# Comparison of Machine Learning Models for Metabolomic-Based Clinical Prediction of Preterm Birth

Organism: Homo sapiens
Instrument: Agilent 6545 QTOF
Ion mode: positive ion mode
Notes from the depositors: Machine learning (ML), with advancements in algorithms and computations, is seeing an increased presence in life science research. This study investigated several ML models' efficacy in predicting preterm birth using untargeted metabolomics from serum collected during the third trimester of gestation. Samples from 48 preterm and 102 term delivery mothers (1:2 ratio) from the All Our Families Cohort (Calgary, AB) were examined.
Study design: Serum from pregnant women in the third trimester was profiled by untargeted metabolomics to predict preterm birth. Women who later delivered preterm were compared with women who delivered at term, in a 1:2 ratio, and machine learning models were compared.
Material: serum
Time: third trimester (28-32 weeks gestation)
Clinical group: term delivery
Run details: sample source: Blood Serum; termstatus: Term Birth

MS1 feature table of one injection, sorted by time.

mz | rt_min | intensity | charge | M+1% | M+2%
310.235 | 9.04 | 4.9e2 | - | - | -
476.294 | 9.06 | 2.2e3 | 1 | 22 | -
176.143 | 9.06 | 1.8e3 | - | - | -
498.810 | 9.06 | 7.3e2 | - | - | -
239.162 | 9.06 | 6.6e2 | - | - | -
224.143 | 9.07 | 5.6e2 | - | - | -
578.864 | 9.07 | 4.6e2 | - | - | -
619.401 | 9.07 | 1.1e3 | - | - | -
476.796 | 9.07 | 1.1e3 | - | - | -
290.209 | 9.07 | 5.3e2 | - | - | -
265.572 | 9.08 | 1.5e3 | 2 | 24 | -
91.007 | 9.08 | 8.9e2 | - | - | -
454.784 | 9.09 | 1.2e3 | - | - | -
514.393 | 9.09 | 8.9e2 | - | - | -
473.817 | 9.09 | 8.7e2 | - | - | -
183.175 | 9.09 | 5.9e2 | - | - | -
547.344 | 9.09 | 1.1e3 | 1 | 33 | -
275.161 | 9.09 | 6.9e2 | - | - | -
495.127 | 9.10 | 1.2e3 | 1 | 24 | -
279.193 | 9.10 | 8.1e2 | - | - | -
286.086 | 9.10 | 7.8e2 | 2 | 46 | -
291.193 | 9.10 | 5.3e2 | - | - | -
520.352 | 9.10 | 1.6e3 | - | - | -
474.319 | 9.10 | 5.2e2 | - | - | -
239.144 | 9.10 | 5.1e2 | - | - | -
452.305 | 9.10 | 5.0e2 | - | - | -
454.282 | 9.11 | 2.7e3 | - | - | -
405.224 | 9.11 | 1.8e3 | - | - | -
578.362 | 9.11 | 7.1e2 | - | - | -
251.164 | 9.12 | 1.3e3 | - | - | -
323.147 | 9.12 | 4.9e2 | - | - | -
190.159 | 9.12 | 1.7e3 | - | - | -
373.162 | 9.12 | 7.9e2 | - | - | -
274.180 | 9.12 | 6.1e2 | - | - | -
198.601 | 9.13 | 6.7e2 | - | - | -
292.190 | 9.13 | 5.9e2 | - | - | -
276.195 | 9.13 | 3.0e3 | 1 | 19 | -
451.804 | 9.13 | 9.3e2 | - | - | -
556.350 | 9.13 | 6.0e2 | - | - | -
307.224 | 9.14 | 1.0e3 | - | - | -
